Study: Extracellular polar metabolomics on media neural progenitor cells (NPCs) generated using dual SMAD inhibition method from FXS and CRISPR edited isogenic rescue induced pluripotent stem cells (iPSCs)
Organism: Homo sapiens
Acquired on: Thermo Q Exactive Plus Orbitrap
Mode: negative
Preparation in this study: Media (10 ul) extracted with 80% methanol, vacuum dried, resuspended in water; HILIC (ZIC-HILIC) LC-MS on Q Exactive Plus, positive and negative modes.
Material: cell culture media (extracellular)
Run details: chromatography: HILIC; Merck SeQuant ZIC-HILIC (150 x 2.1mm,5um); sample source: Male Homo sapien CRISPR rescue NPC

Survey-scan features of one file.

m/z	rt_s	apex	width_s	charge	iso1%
76.969	359	7.4e6	11	-	-
91.029	359	8.3e5	6	-	-
132.056	361	1.8e6	17	-	-
75.007	361	8.6e5	24	-	-
489.034	361	2.2e6	16	1	22
475.190	363	3.4e6	3	1	18
94.979	364	2.6e7	11	-	-
95.979	364	1.5e6	30	-	-
91.029	364	1.3e6	9	-	-
154.946	365	3.5e6	6	-	-
125.023	365	1.5e6	11	-	-
94.979	368	2.5e7	9	-	-
122.975	368	4.4e6	77	-	-
133.013	368	1.6e6	39	-	-
131.034	368	1.1e6	10	-	-
106.980	368	8.4e5	24	-	-
76.969	372	6.9e6	14	-	-
96.976	372	9.4e5	34	-	-
154.946	374	4.7e6	9	-	-
106.040	375	9.3e6	24	-	-
118.040	375	1.1e6	20	-	-
125.023	375	1.1e6	6	-	-
107.035	377	5.7e6	24	1	5
132.056	377	2.8e6	7	-	-
121.051	377	1.4e6	21	-	-
131.035	377	1.3e6	10	1	9
163.062	377	1.1e6	23	-	-
157.051	377	1.0e6	23	-	-
120.056	377	1.0e6	24	1	7
92.024	377	9.7e5	24	-	-
133.051	377	9.6e5	20	-	-
136.050	377	8.7e5	24	-	-
159.067	377	8.0e5	24	1	10
186.078	377	7.4e5	21	-	-
94.979	379	2.4e7	11	-	-
129.018	381	1.0e6	17	1	7
107.036	382	9.2e5	6	-	-
106.980	382	8.1e5	20	-	-
75.007	384	7.6e5	6	-	-
117.074	385	1.7e6	7	1	8
